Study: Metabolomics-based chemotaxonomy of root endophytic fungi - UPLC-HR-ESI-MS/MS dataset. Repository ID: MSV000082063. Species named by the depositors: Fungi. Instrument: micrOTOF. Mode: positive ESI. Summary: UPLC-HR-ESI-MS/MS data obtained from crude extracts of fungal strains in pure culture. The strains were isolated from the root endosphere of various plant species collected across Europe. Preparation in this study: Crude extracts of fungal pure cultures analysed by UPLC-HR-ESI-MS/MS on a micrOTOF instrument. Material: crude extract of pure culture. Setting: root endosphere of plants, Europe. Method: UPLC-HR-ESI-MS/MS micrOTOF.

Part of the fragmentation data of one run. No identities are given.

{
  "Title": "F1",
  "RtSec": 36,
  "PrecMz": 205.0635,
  "peak_mz": [95.017,98.050,98.056,101.936,101.942,103.042,103.048,103.055,103.061,110.970,110.977,126.048,135.037,135.044,135.052,136.079,137.059,137.067,137.074,164.073,164.081,176.064],
  "h": [464,428,375,392,518,392,928,999,500,518,553,428,464,642,428,464,392,642,428,428,571,392]
}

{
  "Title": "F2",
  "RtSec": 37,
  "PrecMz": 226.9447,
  "peak_mz": [95.042,95.048,105.037,108.079,108.085,109.071,109.078,110.963,110.970,122.080,122.087,123.085,134.013,134.020,148.060,148.067,148.075,157.080,168.100,197.083,197.092,197.101],
  "h": [337,326,347,494,379,358,337,326,315,347,400,389,326,410,810,999,736,326,337,579,641,347]
}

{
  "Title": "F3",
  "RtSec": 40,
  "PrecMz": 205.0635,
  "peak_mz": [95.048,95.054,96.029,96.035,97.021,97.027,97.033,102.090,102.096,108.039,108.046,113.060,116.044,116.051,123.043,123.050,123.057,126.041,126.048,126.055,126.062,126.069],
  "h": [280,224,203,259,286,398,251,203,189,370,363,203,259,259,259,363,217,342,852,999,685,259]
}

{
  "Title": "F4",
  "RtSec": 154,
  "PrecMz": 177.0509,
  "peak_mz": [105.056,117.066,132.043,134.035,159.084,164.073],
  "h": [806,709,999,677,516,870]
}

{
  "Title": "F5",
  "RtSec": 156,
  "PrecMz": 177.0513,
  "peak_mz": [95.005,95.011,101.994,103.048,106.042,129.067,132.035,142.078,148.006,161.093,177.051],
  "h": [878,696,969,545,818,757,999,878,726,818,696]
}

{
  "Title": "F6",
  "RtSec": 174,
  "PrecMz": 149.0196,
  "peak_mz": [115.048,115.054,115.061,115.068,128.052,128.059,128.067],
  "h": [423,999,999,538,692,922,615]
}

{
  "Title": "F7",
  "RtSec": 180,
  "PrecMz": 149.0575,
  "peak_mz": [102.051,105.043,117.066],
  "h": [563,845,999]
}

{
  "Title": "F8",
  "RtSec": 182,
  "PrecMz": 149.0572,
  "peak_mz": [131.037,131.045,131.052],
  "h": [881,999,529]
}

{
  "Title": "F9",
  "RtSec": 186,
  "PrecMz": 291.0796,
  "peak_mz": [99.084,103.016,109.025,114.042,119.081,121.029,121.120,125.059,133.103,147.011,147.111,159.124,165.018,177.034,179.085,201.062,217.027,231.056,277.195],
  "h": [241,490,255,268,999,335,329,309,369,329,731,349,375,235,235,315,248,650,235]
}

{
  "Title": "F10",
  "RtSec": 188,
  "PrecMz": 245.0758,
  "peak_mz": [97.962,97.968,100.021,102.128,105.063,107.038,108.085,113.094,120.088,121.092,123.071,124.038,129.003,131.970,135.044,143.041,147.041,147.103,151.073,171.044,189.044],
  "h": [546,593,453,640,500,531,640,500,921,718,890,546,890,578,656,453,546,718,593,999,952]
}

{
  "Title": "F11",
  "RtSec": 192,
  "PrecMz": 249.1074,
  "peak_mz": [95.091,107.084,115.054,129.067,131.081,142.071,143.041,144.053,147.034,159.084,160.046,160.087,161.060,171.035,172.042,189.053,190.050],
  "h": [299,637,419,890,299,459,408,402,666,379,344,321,649,999,534,924,379]
}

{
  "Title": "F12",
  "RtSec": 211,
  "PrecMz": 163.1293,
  "peak_mz": [155.896],
  "h": [999]
}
